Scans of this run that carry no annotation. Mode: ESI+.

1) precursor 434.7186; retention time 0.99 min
strong (>30%): 84.081 101.073 110.072 112.040 143.084 152.057 169.095 170.085 172.077 186.117 187.108 197.103 214.131 244.127 263.064 275.049 301.063 313.155 383.224 414.200 427.238 428.245

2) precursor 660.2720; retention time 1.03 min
strong (>30%): 246.133
medium (5-30%): 97.029 115.040 136.060 152.057 164.105 182.126 200.128 210.114 211.059 219.142 228.123 229.068 247.131 314.155 339.158 378.179 379.175 510.221 642.263
weak (<5%): 133.048 145.057

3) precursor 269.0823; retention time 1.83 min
strong (>30%): 211.144
medium (5-30%): 98.061 141.100 183.149 212.146 253.168

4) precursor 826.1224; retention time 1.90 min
strong (>30%): 188.070 622.032
medium (5-30%): 132.083 146.060 189.076 205.095 623.029
weak (<5%): 566.560

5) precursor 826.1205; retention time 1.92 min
strong (>30%): 188.071 622.028
medium (5-30%): 146.056 189.074 205.098 540.000 623.033
weak (<5%): 280.114

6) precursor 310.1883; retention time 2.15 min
strong (>30%): 84.081 110.070
medium (5-30%): 113.092 120.083 123.028 129.103 135.082 166.060 173.093 196.122 197.132 205.144 207.123 239.072 241.008 245.057 256.962 275.092 275.146 277.137 277.167 286.160

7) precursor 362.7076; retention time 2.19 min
strong (>30%): 84.081 127.086 129.101 143.117 255.145 312.166
medium (5-30%): 84.042 100.078 110.070 115.086 140.082 155.084 157.097 167.085 171.113 208.104 215.119 226.148 230.145 249.147 283.141 329.196

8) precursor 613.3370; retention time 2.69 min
strong (>30%): 613.341
medium (5-30%): 86.093 92.061 120.081 129.104 142.110 147.077 152.057 188.072 210.114 217.132 219.151 229.168 244.093 269.122 330.178 356.211 406.712 489.252 520.223 566.192 610.277

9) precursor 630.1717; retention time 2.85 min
strong (>30%): 303.086 331.101
medium (5-30%): 85.032 129.059 153.017 195.030 219.014 226.125 261.052 301.070 304.091 325.074 332.104 340.065 476.115 477.115 483.110
weak (<5%): 188.070 263.058 311.186 331.064 419.066

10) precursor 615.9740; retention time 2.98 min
strong (>30%): 84.044 116.092 120.080 205.092 219.147 242.160 288.170 346.183 359.698 395.033 415.974 435.533 449.177 460.752 495.240 504.531 533.811 540.081 572.267 610.306 614.344 615.976

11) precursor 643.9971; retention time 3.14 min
strong (>30%): 110.071 212.103 229.244 246.974 247.147 249.196 313.196 321.135 329.114 387.000 404.871 425.316 432.693 471.104 504.950 512.998 555.545 595.076 602.026 616.272 621.292 623.016

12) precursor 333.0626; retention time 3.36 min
strong (>30%): 333.062
medium (5-30%): 120.082 130.060 145.058 147.120 152.076 152.977 160.975 186.087 205.125 206.928 212.037 219.106 220.997 226.138 261.884 272.958 279.193 286.839 312.813 314.224 330.922

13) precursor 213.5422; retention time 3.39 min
strong (>30%): 84.960 170.051 212.036
medium (5-30%): 92.043 93.052 94.065 97.993 102.972 108.044 125.009 125.099 139.048 140.994 147.092 149.994 156.005 157.025 180.012 187.120 194.011 197.012 198.012

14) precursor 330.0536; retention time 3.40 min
strong (>30%): 109.065 120.088 130.979 158.931 181.095 194.019 195.980 198.903 216.852 252.171 255.096 257.125 263.924 268.914 281.040 283.076 296.936 303.134 304.878 306.059 310.880 311.089

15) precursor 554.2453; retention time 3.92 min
strong (>30%): 554.246
medium (5-30%): 536.232
weak (<5%): 110.076 207.954 271.185 308.911 352.920 366.808 398.156 404.819 419.808 431.932 439.486 490.655 496.286 497.592 513.067 518.223 519.227 536.426 537.236 545.847

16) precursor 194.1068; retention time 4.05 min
strong (>30%): 135.044
medium (5-30%): 107.048 151.007
weak (<5%): 94.980 96.070 136.931 143.933 177.102

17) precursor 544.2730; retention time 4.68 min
strong (>30%): 544.269
medium (5-30%): 111.967 120.987 164.109 174.953 189.173 206.924 220.936 232.916 281.220 295.242 314.875 386.854 388.924 427.237 432.931 449.863 465.861 524.251 524.765
weak (<5%): 378.860 434.961

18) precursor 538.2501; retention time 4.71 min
strong (>30%): 538.256
medium (5-30%): 84.043 86.095 137.970 184.066 235.097 250.175 252.895 257.126 259.141 281.166 298.911 366.722 369.167 397.870 416.200 424.139 436.906 455.099 502.217 520.242 521.253

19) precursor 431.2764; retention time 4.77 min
strong (>30%): 431.277
medium (5-30%): 429.255
weak (<5%): 79.053 120.079 169.071 190.797 238.890 245.153 261.149 331.029 333.066 355.259 388.404 409.096

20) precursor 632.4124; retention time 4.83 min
strong (>30%): 355.263
medium (5-30%): 337.257 356.267 373.273 431.278 447.242 465.254 466.257
weak (<5%): 357.271 374.275 432.279 448.249

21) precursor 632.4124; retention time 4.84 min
strong (>30%): 355.263
medium (5-30%): 356.267 373.275 374.275 431.277 447.243 465.251 466.256
weak (<5%): 428.272 432.280 448.245 483.261

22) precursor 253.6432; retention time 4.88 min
strong (>30%): 224.125 233.129
medium (5-30%): 81.062 137.038 140.008 145.105 150.070 170.086 173.024 175.149 178.077 184.092 185.130 188.097 196.093 203.100 215.124 223.142 228.120 231.998 234.132 249.083

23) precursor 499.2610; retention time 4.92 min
strong (>30%): 453.257 454.260
medium (5-30%): 409.181 455.270 471.268 472.267
weak (<5%): 431.280

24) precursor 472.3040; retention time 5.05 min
strong (>30%): 472.308
medium (5-30%): 99.987 397.271 398.834 454.288
weak (<5%): 194.932 200.951 233.114 236.923 256.164 316.861 323.922 327.214 357.075 374.023 398.267 404.874 424.760 427.242

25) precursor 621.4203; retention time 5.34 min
strong (>30%): 477.988 540.007
medium (5-30%): 269.940 289.942 331.953 351.958 371.972 393.969 413.975 415.970 455.988 475.991 541.012 558.016
weak (<5%): 228.977 353.953 395.961

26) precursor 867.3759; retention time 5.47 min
strong (>30%): 453.164 454.176
medium (5-30%): 80.948 90.976 121.087 129.104 136.075 170.079 226.948 229.151 278.150 284.130 288.921 299.147 338.133 455.173 527.874 568.855 688.946 760.767 762.358 815.377

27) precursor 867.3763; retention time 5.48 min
strong (>30%): 453.168 454.169
medium (5-30%): 130.064 181.019 197.130 211.151 226.117 294.136 310.973 395.283 401.210 403.200 437.195 442.724 452.723 484.161 501.002 528.796 546.768 627.740 637.465 696.303

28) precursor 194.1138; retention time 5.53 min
strong (>30%): 107.049 135.043
medium (5-30%): 100.074 109.074 109.919 111.044 118.943 136.048 162.038 167.068
weak (<5%): 147.085

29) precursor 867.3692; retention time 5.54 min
strong (>30%): 453.167
medium (5-30%): 104.054 136.075 137.055 226.953 243.943 292.882 310.217 320.911 323.214 326.178 362.929 433.172 454.168 455.169 458.910 471.269 514.255 528.848 539.320 557.004 655.866

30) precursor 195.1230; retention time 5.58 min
strong (>30%): 107.048 135.041
medium (5-30%): 85.947 105.044 108.052 121.031 136.045 137.109 137.966 138.949 151.085 154.943 156.961 179.909

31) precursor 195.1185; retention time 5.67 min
strong (>30%): 107.049 135.045
medium (5-30%): 108.051 116.021 117.057 121.075 124.114 134.102 135.093 136.047 141.043 154.944 169.130

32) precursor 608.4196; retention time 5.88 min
strong (>30%): 357.279
medium (5-30%): 339.266 358.282 359.282 431.245 432.248 449.257 450.258 467.267
weak (<5%): 412.274

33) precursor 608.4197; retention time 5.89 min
strong (>30%): 357.279 358.280
medium (5-30%): 431.248 449.258 450.258 467.267
weak (<5%): 339.271

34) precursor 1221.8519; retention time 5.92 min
strong (>30%): 437.264 829.558 830.560
medium (5-30%): 438.268 824.543 825.546 831.560
weak (<5%): 823.543 826.544 827.543

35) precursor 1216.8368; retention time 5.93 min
strong (>30%): 437.264 823.540 824.545 829.557
medium (5-30%): 438.268 825.548 830.559
weak (<5%): 431.261 826.546

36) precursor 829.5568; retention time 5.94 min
strong (>30%): 437.194 437.264
medium (5-30%): 415.283 438.199 438.269 439.270
weak (<5%): 184.072 416.286

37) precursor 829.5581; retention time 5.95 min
strong (>30%): 437.265 438.267
medium (5-30%): 184.075 415.283 437.191 438.194 439.270 829.551

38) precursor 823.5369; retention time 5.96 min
strong (>30%): 437.265 823.543
medium (5-30%): 271.150 357.276 415.286 416.299 431.253 432.263 433.033 433.293 437.194 449.262 450.264 467.271 468.271 601.372
weak (<5%): 156.993 218.212 583.110 590.189 609.384 619.396

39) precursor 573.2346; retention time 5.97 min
strong (>30%): 437.264 438.270
medium (5-30%): 89.064 236.921 317.214 360.673 363.178 373.951 416.283 419.248 431.252 439.259 445.105 449.247 505.260 506.256 507.262 515.111 544.204 545.170 548.231 573.231

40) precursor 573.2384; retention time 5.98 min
strong (>30%): 437.266
medium (5-30%): 90.975 227.257 288.126 298.893 438.268 439.248 440.282 449.254 505.245 541.189 559.379
weak (<5%): 226.116 372.897 416.280 436.963 451.193 471.237 507.274 551.051

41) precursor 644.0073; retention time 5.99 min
strong (>30%): 437.266 438.273 505.249
medium (5-30%): 82.944 91.980 128.956 199.093 200.932 218.918 226.165 265.088 287.199 304.915 320.848 358.273 362.978 439.266 457.249 523.327 527.023 535.082 573.226

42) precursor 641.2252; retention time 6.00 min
strong (>30%): 437.268 505.257
medium (5-30%): 207.032 218.898 247.162 282.074 282.941 336.921 342.902 356.984 431.243 439.267 459.104 507.161 507.248 571.204 573.230 574.252 579.197
weak (<5%): 184.891 529.217 557.193

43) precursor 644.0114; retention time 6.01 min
strong (>30%): 437.261 438.266
medium (5-30%): 90.976 128.953 132.987 158.961 186.909 226.960 240.808 241.983 242.937 256.162 386.180 428.840 467.269 474.197 479.303 484.223 573.240 575.206 579.201 600.198

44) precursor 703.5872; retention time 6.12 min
strong (>30%): 184.073
medium (5-30%): 83.062 86.096 185.081 226.949 362.926

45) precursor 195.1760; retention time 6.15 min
strong (>30%): 135.043
medium (5-30%): 91.058 107.048 124.111 133.966 136.049 154.113

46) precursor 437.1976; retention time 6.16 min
strong (>30%): 437.192
medium (5-30%): 122.955 126.052 161.138 162.947 162.995 174.974 185.901 216.980 229.056 233.085 267.199 304.128 367.243
weak (<5%): 90.973 163.068 434.243

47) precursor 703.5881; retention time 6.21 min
strong (>30%): 184.073
medium (5-30%): 90.978 128.952 185.076 226.950
weak (<5%): 362.924

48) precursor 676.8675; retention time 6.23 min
strong (>30%): 200.950
medium (5-30%): 83.047 123.114 125.129 135.076 201.144 226.949 227.070 284.298 310.923 312.993 336.178 336.931 338.349 339.306 339.356 342.208 378.917 492.752 526.189 565.036 658.815

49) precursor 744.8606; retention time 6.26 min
strong (>30%): 184.073
medium (5-30%): 80.946 86.098 100.961 108.038 126.061 135.010 153.049 158.963 185.074 200.949 264.933 283.103 317.207 337.917 404.916 407.180 414.907 510.881 603.559 604.542 701.337

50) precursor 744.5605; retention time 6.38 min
strong (>30%): 184.074
medium (5-30%): 158.965 185.082 200.953 219.066 336.928 404.912 472.901 485.273 603.538
weak (<5%): 286.070 388.843 604.590 674.990 682.489

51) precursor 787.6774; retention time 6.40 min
strong (>30%): 184.072
medium (5-30%): 90.979 158.961 185.075 200.949 310.929 378.914
weak (<5%): 242.936

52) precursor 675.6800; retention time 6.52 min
strong (>30%): 200.951
medium (5-30%): 123.118 128.105 128.146 128.952 138.056 140.953 158.961 219.134 226.212 296.327 301.140 321.316 322.310 333.889 336.925 337.153 338.341 339.346 348.905 371.159 672.451

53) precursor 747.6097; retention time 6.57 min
strong (>30%): 184.073 200.951
medium (5-30%): 185.075 201.959 226.954 264.265 331.850 336.928 404.918 603.537 604.535
weak (<5%): 144.064 362.930 540.863 605.560

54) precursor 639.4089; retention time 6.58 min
strong (>30%): 639.412
medium (5-30%): 107.082 158.966 200.950 205.949 226.958 239.067 252.874 253.267 254.919 264.275 270.887 284.846 302.155 336.924 378.918 380.836 437.188 492.329 596.279 615.070 630.805

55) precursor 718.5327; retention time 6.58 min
strong (>30%): 184.073
medium (5-30%): 310.934 378.914 446.905 577.519
weak (<5%): 185.075

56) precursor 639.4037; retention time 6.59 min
strong (>30%): 639.401
medium (5-30%): 150.098 162.074 226.953 229.076 235.074 257.149 264.269 264.929 284.812 300.235 301.139 330.146 390.879 433.112 501.000 568.841 588.596 606.879 607.888 637.084 637.393

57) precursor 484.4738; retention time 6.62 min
strong (>30%): 228.234 255.232 283.263 484.476
medium (5-30%): 83.059 88.075 102.089 171.807 229.237 246.245 256.260 284.267 284.303
weak (<5%): 85.104 97.105 125.095 212.240 285.279 299.194 438.265

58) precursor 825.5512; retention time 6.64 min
strong (>30%): 184.073
medium (5-30%): 146.981 216.939 226.946 252.265 640.595 641.598 766.560 823.667 825.548
weak (<5%): 126.057 185.086 488.845 529.291 688.624

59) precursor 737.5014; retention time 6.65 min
strong (>30%): 184.073
medium (5-30%): 158.966 164.007 185.072 186.079 200.950 226.948 264.931 681.515 737.509
weak (<5%): 558.488 680.505

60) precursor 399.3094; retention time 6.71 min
strong (>30%): 399.306
medium (5-30%): 83.090 97.103 123.078 123.117 133.098 184.072 190.086 261.140 270.138 271.127 378.356
weak (<5%): 195.096 262.865 393.233

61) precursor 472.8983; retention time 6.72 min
strong (>30%): 200.951
medium (5-30%): 174.952 196.080 202.957 203.064 218.956 232.258 243.099 272.086 285.253 290.091 329.194 376.329 387.811 407.344 412.293 437.269 470.393 471.301
weak (<5%): 386.657 397.374 471.340

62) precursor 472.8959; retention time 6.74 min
strong (>30%): 200.953
medium (5-30%): 118.970 121.067 163.069 193.116 227.954 261.073 283.242 289.091 315.168 364.336 368.032 458.151 471.330
weak (<5%): 277.186 453.292

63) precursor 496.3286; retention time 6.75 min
strong (>30%): 90.977 158.966 226.951 496.331
medium (5-30%): 83.062 151.113 182.899 222.938 239.094 255.196 272.899 338.205 346.792 381.167 431.301 437.201 453.381 493.252 493.302
weak (<5%): 294.860

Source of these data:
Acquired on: maXis
Study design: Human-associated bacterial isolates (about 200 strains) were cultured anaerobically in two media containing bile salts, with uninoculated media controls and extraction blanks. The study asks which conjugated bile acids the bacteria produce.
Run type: medium control
Medium: fecal culture medium with bile salts
Method: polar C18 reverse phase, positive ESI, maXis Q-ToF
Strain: Propionibacterium acidifaciens F0233
Extract: methanol
Time: 72 h anaerobic incubation
Study: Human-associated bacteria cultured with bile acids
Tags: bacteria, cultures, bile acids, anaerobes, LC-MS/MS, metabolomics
